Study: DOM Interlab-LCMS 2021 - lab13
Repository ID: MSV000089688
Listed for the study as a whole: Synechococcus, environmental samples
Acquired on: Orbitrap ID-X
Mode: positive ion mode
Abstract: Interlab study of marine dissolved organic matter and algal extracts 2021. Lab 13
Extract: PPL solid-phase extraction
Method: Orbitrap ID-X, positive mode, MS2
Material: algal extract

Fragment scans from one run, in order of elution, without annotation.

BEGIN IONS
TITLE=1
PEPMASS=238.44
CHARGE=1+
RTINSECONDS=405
55.11 7
57.13 16
83.17 6
89.15 83
101.20 6
109.07 3
133.22 35
145.27 22
146.85 4
151.25 57
173.54 8
179.28 13
184.14 3
190.03 3
197.31 25
207.36 100
220.39 6
236.25 3
238.38 14
238.42 10
238.44 11
END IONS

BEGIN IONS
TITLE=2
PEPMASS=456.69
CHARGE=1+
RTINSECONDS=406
89.15 6
97.20 4
125.22 11
135.21 2
145.27 7
153.24 4
171.27 5
185.30 3
189.30 6
203.33 20
227.35 9
245.38 4
259.41 100
260.42 11
421.62 2
456.69 2
END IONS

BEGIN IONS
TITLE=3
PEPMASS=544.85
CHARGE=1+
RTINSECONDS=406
290.50 9
382.64 100
383.64 31
544.85 82
END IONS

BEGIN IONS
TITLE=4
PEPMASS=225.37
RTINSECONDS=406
55.11 22
57.13 37
71.12 23
85.04 7
89.15 100
90.15 51
99.14 59
100.07 5
109.21 77
114.08 8
117.09 10
118.10 25
134.22 21
149.24 27
151.25 26
152.25 30
162.13 10
207.34 51
208.37 64
225.35 24
225.37 31
225.42 25
END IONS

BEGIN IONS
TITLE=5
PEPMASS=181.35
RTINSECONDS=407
53.98 1
57.02 1
57.99 8
61.08 1
81.15 2
83.14 5
91.14 1
93.16 3
95.14 1
96.16 7
109.18 2
112.08 2
117.09 37
121.18 2
121.22 3
123.17 5
123.20 2
139.60 1
140.13 27
140.25 6
168.84 1
173.54 12
181.26 2
181.30 2
181.35 100
END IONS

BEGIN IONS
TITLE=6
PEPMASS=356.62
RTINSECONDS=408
68.93 3
82.98 4
103.18 53
125.23 4
147.25 100
148.25 9
163.80 3
165.28 10
173.54 13
173.55 19
205.35 7
231.33 4
259.41 7
305.07 4
321.45 4
321.94 3
338.57 5
339.57 19
340.58 4
356.55 7
356.60 19
END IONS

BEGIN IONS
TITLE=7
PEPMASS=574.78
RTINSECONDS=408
87.32 5
108.89 5
161.26 6
173.54 8
173.55 19
173.57 5
189.28 11
225.34 32
226.34 5
232.94 5
253.62 5
281.42 80
282.42 17
288.48 10
299.44 7
304.93 5
313.47 9
376.16 5
379.01 5
380.62 100
381.62 22
411.24 5
507.66 18
508.66 10
539.71 13
542.83 44
543.84 7
574.89 45
END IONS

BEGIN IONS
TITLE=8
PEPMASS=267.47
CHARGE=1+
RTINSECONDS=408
69.10 3
85.06 2
100.96 2
113.14 3
115.24 23
118.02 3
135.21 7
165.30 34
189.31 6
191.30 9
208.34 6
209.32 17
221.42 14
227.30 32
229.84 3
231.37 6
249.40 12
249.44 24
267.38 34
267.42 7
267.45 73
267.47 100
END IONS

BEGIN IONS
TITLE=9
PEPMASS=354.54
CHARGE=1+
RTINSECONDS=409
80.13 13
88.13 30
95.18 25
119.20 7
166.25 13
175.29 8
202.32 17
203.31 13
205.33 8
234.38 19
262.40 15
294.46 74
295.47 9
309.21 6
336.55 11
354.54 100
354.58 12
354.76 2
END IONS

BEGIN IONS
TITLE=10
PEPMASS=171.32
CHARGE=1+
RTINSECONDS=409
55.11 23
72.12 77
83.17 19
89.16 60
130.29 2
131.10 2
171.32 100
END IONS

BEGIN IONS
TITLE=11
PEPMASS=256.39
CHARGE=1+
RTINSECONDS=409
102.19 1
119.20 2
165.25 1
173.54 2
173.55 3
175.27 2
179.28 2
181.27 2
196.31 6
197.32 2
208.78 1
209.27 1
212.35 20
224.33 16
250.84 1
256.39 100
256.42 5
256.46 8
256.52 4
END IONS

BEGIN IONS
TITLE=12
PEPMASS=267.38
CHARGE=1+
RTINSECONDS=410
99.14 11
115.24 15
149.24 10
156.92 3
165.30 10
173.54 19
189.31 11
191.30 11
207.34 12
209.32 25
227.18 4
227.30 17
249.40 21
249.44 13
267.38 100
267.42 14
267.45 60
267.47 59
END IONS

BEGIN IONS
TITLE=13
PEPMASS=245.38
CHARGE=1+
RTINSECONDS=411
55.07 2
67.12 13
69.14 13
79.13 17
81.15 16
89.11 3
93.16 22
107.19 10
111.23 11
115.09 3
121.22 77
135.25 25
139.25 35
145.25 18
163.27 43
177.15 2
181.30 15
185.30 17
195.18 2
227.35 34
245.38 100
END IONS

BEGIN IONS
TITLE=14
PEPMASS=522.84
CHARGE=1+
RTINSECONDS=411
75.69 3
84.96 3
114.24 88
115.25 7
154.28 12
173.54 8
173.55 11
182.14 3
210.59 3
226.71 3
227.25 4
228.39 8
229.37 9
246.41 74
247.42 15
360.63 24
361.64 6
408.63 21
409.63 4
447.02 3
522.85 100
END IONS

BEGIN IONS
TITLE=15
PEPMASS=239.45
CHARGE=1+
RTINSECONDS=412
89.15 5
108.18 4
133.22 3
133.23 3
137.24 3
146.85 3
151.27 30
152.28 5
158.13 3
165.30 4
173.54 3
179.28 4
179.33 4
221.34 4
221.42 100
239.36 5
239.41 3
239.45 80
END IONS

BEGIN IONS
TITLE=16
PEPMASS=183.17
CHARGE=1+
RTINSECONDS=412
57.00 14
59.99 17
62.75 6
67.12 6
73.01 19
79.13 7
81.15 13
91.04 12
95.18 20
99.08 16
99.14 7
101.21 6
114.08 100
118.03 6
119.09 80
123.20 27
132.11 51
137.23 9
142.10 14
142.12 46
151.23 6
155.14 39
160.13 19
165.25 10
173.54 21
183.28 12
183.36 10
183.37 26
END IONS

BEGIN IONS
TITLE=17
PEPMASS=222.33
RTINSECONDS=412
58.12 45
59.13 7
77.91 4
91.14 34
98.07 4
112.08 25
118.16 11
119.17 43
130.11 5
135.18 24
140.06 5
140.10 12
141.10 5
154.13 5
158.22 7
163.20 25
173.54 11
176.28 11
178.30 39
181.30 6
181.35 7
186.28 14
204.34 9
204.38 14
222.33 100
222.37 47
222.41 26
END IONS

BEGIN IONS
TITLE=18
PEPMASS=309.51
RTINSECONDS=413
59.11 100
81.15 4
93.16 3
95.14 3
109.17 3
117.21 18
143.12 9
161.15 4
173.54 8
175.31 4
181.21 3
198.23 4
199.24 3
209.23 4
227.26 39
228.27 4
245.29 70
246.29 9
250.30 9
268.33 35
268.39 4
269.33 8
269.36 20
273.46 3
278.45 4
286.33 10
291.48 5
309.52 7
END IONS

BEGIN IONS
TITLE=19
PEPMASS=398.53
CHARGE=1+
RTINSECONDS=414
73.37 3
103.18 10
109.21 5
122.18 7
142.15 5
153.04 3
165.19 6
173.54 19
182.22 5
200.25 16
223.29 6
244.28 5
245.29 22
263.32 4
268.33 7
269.33 3
284.35 5
297.37 6
302.38 10
311.40 5
354.50 4
362.48 100
363.48 25
380.51 20
381.51 16
394.86 3
398.53 16
398.69 11
END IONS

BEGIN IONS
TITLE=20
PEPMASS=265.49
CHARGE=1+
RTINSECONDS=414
109.21 4
111.91 1
139.26 12
163.27 3
166.29 4
173.55 7
191.32 4
218.41 8
220.42 7
222.41 6
234.34 8
236.44 29
248.45 45
265.41 4
265.45 3
265.46 6
265.49 100
END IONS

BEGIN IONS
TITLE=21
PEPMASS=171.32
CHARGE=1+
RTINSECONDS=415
55.11 21
72.12 79
83.17 20
89.16 59
171.32 100
END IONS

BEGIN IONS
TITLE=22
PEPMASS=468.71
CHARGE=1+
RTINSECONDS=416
81.15 2
89.78 2
107.19 2
133.23 7
151.26 12
152.27 3
157.29 2
173.55 5
197.31 2
215.34 4
253.39 18
271.42 100
272.43 13
289.45 3
450.16 2
468.73 2
END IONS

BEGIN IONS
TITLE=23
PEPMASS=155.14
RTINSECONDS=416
55.11 5
55.87 3
59.68 2
62.10 3
67.12 7
69.14 3
73.01 17
73.15 19
91.04 9
93.07 3
95.14 100
95.18 3
98.40 2
107.78 3
109.21 4
114.08 14
114.20 28
117.65 3
132.11 5
148.61 2
155.31 30
END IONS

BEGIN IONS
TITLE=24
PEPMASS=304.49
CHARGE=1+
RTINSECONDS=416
95.14 3
113.17 7
146.83 2
146.84 3
146.85 4
147.23 3
173.54 4
173.55 4
182.30 12
209.09 4
227.12 3
230.35 8
258.44 5
263.32 3
263.39 3
268.43 7
286.46 56
286.50 20
287.47 5
304.45 13
304.49 63
304.53 100
END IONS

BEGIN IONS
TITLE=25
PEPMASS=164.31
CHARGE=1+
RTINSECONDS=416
80.13 2
85.01 1
93.15 13
94.16 5
95.02 1
96.14 1
98.47 1
100.86 1
106.14 1
106.17 2
123.18 16
140.13 1
141.19 1
164.23 1
164.27 3
164.31 100
END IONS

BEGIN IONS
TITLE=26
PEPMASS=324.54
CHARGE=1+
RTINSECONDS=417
59.11 3
115.19 7
173.54 6
204.34 4
288.48 32
289.49 3
306.51 100
307.51 11
324.48 6
324.54 19
END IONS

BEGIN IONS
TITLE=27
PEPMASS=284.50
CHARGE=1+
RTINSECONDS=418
57.96 2
69.14 5
93.16 6
97.20 3
114.24 100
126.19 3
128.83 2
135.21 6
146.84 2
146.85 3
146.85 2
152.26 5
153.24 4
170.29 27
171.27 4
244.28 3
249.40 3
249.43 3
284.45 9
284.50 37
284.52 5
284.58 26
END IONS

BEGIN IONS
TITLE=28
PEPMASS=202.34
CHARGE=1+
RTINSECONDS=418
55.07 4
55.11 34
67.12 7
69.10 4
69.14 4
79.13 11
81.15 6
83.17 24
93.16 6
97.20 46
107.19 31
124.24 11
125.22 46
135.21 20
142.26 15
152.26 8
153.24 16
170.29 100
END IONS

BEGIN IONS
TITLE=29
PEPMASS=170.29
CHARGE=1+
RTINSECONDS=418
55.07 15
55.11 100
55.99 2
57.13 24
67.12 22
69.10 7
79.13 44
81.15 18
83.17 58
93.16 15
97.20 63
107.19 57
115.09 6
124.24 36
125.22 54
129.08 3
135.21 25
142.26 27
152.26 18
153.24 14
170.29 49
END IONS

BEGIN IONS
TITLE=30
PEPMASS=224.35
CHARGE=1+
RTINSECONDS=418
57.00 3
58.12 10
60.14 6
73.01 4
79.13 12
89.15 4
91.04 3
91.14 9
93.16 54
95.14 5
105.15 2
114.08 50
119.17 5
121.18 22
132.11 24
133.09 2
142.10 15
151.25 2
155.14 15
156.13 5
160.13 22
165.22 36
173.54 3
178.13 3
179.17 2
183.17 14
201.17 3
224.35 100
END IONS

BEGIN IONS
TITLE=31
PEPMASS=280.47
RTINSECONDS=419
58.08 1
83.17 2
102.86 1
111.19 1
136.21 3
137.22 2
173.54 2
189.30 2
202.25 1
219.27 2
220.28 2
220.39 3
245.38 3
248.41 28
262.44 2
262.48 2
280.37 15
280.43 2
280.47 100
280.50 2
280.52 2
END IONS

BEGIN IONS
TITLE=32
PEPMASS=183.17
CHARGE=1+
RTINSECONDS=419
55.11 4
57.00 7
57.13 3
59.99 5
67.12 2
71.12 3
73.01 4
85.16 15
91.04 3
95.18 4
97.16 5
99.14 5
101.06 6
114.08 41
119.09 17
123.20 6
125.18 5
132.11 6
137.23 3
142.10 7
142.12 7
142.26 8
155.14 3
160.13 3
165.25 4
173.54 3
183.28 4
183.37 100
END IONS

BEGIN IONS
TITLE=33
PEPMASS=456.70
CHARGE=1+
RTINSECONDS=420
97.20 5
107.19 2
125.22 11
135.21 2
153.24 3
157.28 2
189.30 8
203.33 29
204.33 3
227.35 14
245.38 7
259.41 100
260.42 13
277.44 9
END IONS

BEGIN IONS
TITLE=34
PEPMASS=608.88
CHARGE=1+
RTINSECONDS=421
173.55 3
290.50 16
291.50 3
308.53 8
364.61 4
382.64 100
383.64 23
424.69 2
510.81 12
511.82 4
590.85 34
591.85 14
608.88 5
END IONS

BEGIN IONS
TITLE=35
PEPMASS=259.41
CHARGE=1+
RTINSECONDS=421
55.11 37
57.09 15
67.12 17
69.10 7
79.13 15
79.99 6
83.17 25
97.20 85
99.14 28
107.19 34
107.96 7
125.22 100
153.24 24
160.14 7
173.54 29
173.55 15
189.30 45
203.33 59
259.41 59
259.44 25
END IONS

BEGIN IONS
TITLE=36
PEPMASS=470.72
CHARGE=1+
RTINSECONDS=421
91.69 3
94.47 3
100.21 4
106.93 3
125.22 8
153.24 3
171.27 5
173.54 17
173.55 4
189.30 5
203.33 12
213.15 3
216.46 3
227.35 10
245.38 6
259.41 100
260.42 7
277.44 13
422.08 3
470.73 16
END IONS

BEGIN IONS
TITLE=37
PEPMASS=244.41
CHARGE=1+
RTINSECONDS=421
62.06 2
69.14 4
75.99 2
93.15 4
106.17 9
108.91 2
109.21 3
133.23 4
134.19 13
146.83 1
146.84 2
146.85 3
146.86 2
154.20 2
160.27 5
170.27 4
191.30 5
202.03 2
207.92 2
216.39 10
226.38 18
226.44 4
227.35 3
244.37 3
244.41 100
244.45 4
END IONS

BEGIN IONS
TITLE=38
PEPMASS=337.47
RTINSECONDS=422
83.99 5
109.21 7
117.84 4
119.98 4
162.22 54
173.54 9
173.55 15
190.03 5
190.24 23
192.26 27
207.28 68
208.27 100
209.27 10
233.29 12
260.39 9
288.41 60
319.45 29
319.52 7
320.47 50
333.74 5
337.44 16
337.50 22
337.55 48
337.58 17
END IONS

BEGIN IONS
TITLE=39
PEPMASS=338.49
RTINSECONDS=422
81.15 6
89.12 5
136.15 5
146.84 6
146.85 6
173.54 8
192.26 44
208.27 6
208.29 8
209.27 9
246.36 8
260.39 21
288.41 100
289.41 9
306.44 12
320.47 73
320.50 5
320.54 13
321.47 6
338.50 31
338.57 22
END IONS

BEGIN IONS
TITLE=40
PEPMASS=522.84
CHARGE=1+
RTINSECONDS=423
77.28 3
97.20 5
105.27 3
133.96 3
140.25 19
165.71 3
173.54 27
178.95 3
197.31 4
214.36 12
215.34 7
232.38 100
233.39 18
360.63 15
361.64 7
394.60 26
395.60 6
477.64 4
522.85 67
END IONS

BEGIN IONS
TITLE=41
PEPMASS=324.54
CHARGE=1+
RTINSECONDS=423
59.11 5
103.18 6
115.19 7
135.21 2
173.55 7
178.30 3
179.31 3
187.28 3
206.32 5
260.46 3
288.48 12
306.51 100
307.46 2
307.51 12
324.49 12
324.54 25
END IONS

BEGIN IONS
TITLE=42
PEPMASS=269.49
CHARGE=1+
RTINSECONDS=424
57.13 8
81.15 11
95.18 21
97.16 6
98.08 4
102.04 4
109.21 9
115.24 45
123.20 10
129.27 17
140.25 12
155.26 92
173.54 13
199.97 4
207.06 4
228.46 12
237.43 9
251.45 11
251.46 6
269.49 100
END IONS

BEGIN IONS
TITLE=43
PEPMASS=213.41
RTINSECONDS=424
55.07 8
67.12 7
79.13 7
79.96 3
81.15 6
85.04 8
85.11 4
90.99 7
93.16 12
95.14 7
99.14 7
107.19 8
121.22 9
125.22 7
131.22 7
132.06 19
132.10 10
135.21 6
149.24 19
150.09 17
150.11 4
153.24 7
155.14 7
173.13 4
173.15 8
195.38 16
213.32 14
213.41 100
END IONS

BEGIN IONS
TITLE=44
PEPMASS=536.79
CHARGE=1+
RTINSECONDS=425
75.25 5
91.15 6
129.21 5
167.22 7
173.54 36
176.81 6
290.50 43
291.50 10
299.36 27
300.36 6
308.53 17
309.27 6
309.53 6
364.61 32
365.61 14
382.64 50
383.64 14
442.36 5
444.65 17
445.66 7
517.35 5
526.91 5
536.79 100
536.84 9
536.86 7
END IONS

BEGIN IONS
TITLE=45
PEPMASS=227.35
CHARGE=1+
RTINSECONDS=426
55.07 10
71.12 8
73.10 5
95.18 8
99.14 75
101.12 15
107.19 26
109.21 15
115.09 4
119.09 5
120.09 11
121.22 12
123.20 13
126.14 5
139.25 35
142.12 3
149.24 12
164.10 3
164.13 5
167.27 17
168.96 3
169.25 22
173.54 9
181.30 100
182.13 4
209.36 8
227.35 11
227.44 13
END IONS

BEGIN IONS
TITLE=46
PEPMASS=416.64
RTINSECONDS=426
74.17 7
99.14 33
101.16 6
101.99 5
128.87 5
129.18 9
173.53 7
173.54 25
177.30 6
205.33 6
229.35 12
247.38 13
265.41 100
266.41 15
283.43 24
284.44 7
297.75 5
333.88 5
343.05 6
381.57 46
382.57 11
END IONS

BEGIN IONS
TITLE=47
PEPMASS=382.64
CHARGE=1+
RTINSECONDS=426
79.09 3
95.14 4
100.21 5
115.19 12
118.17 3
125.22 5
132.94 4
173.54 32
195.29 4
197.94 4
203.33 7
205.29 4
290.50 27
291.50 4
308.53 19
359.38 15
364.57 4
364.61 10
365.56 4
382.42 7
382.64 100
END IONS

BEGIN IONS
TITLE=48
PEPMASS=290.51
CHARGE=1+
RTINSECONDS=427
57.08 5
57.13 8
93.12 6
101.49 6
104.13 6
105.14 9
146.84 6
146.85 8
146.86 7
164.27 30
172.31 6
173.54 11
190.27 10
192.33 28
204.28 9
206.36 37
211.15 5
226.08 7
232.31 44
250.33 17
250.43 8
273.24 5
273.42 8
290.46 18
290.50 71
290.51 100
END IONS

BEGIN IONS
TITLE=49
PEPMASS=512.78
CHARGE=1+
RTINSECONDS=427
77.25 4
79.91 4
80.06 4
111.15 5
163.27 8
173.55 9
181.30 17
183.08 4
191.30 31
209.32 20
227.35 33
228.36 7
241.38 11
283.43 84
284.44 15
301.46 15
302.47 6
315.49 100
316.50 27
369.98 5
398.33 4
406.17 4
467.83 4
492.78 4
494.76 6
507.53 4
END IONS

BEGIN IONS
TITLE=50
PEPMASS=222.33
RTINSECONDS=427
54.07 2
58.12 30
68.07 3
91.14 19
98.94 2
112.08 20
113.08 3
118.16 9
119.17 29
120.20 100
134.92 2
135.18 21
135.25 4
140.10 9
141.10 2
146.06 2
162.25 21
163.20 15
163.24 4
173.54 7
178.30 25
180.28 22
181.30 4
204.34 4
204.38 23
222.33 66
222.37 28
222.41 14
END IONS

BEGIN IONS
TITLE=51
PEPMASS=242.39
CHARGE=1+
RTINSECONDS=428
94.16 5
97.12 4
102.86 2
106.17 7
116.09 8
130.19 6
132.10 13
132.21 5
133.22 8
139.15 2
146.24 5
149.24 11
150.13 3
155.14 2
160.13 12
165.25 4
169.15 2
173.54 3
178.16 3
182.21 2
183.28 7
186.28 8
201.19 2
224.37 4
225.34 8
242.37 4
242.39 100
242.52 7
END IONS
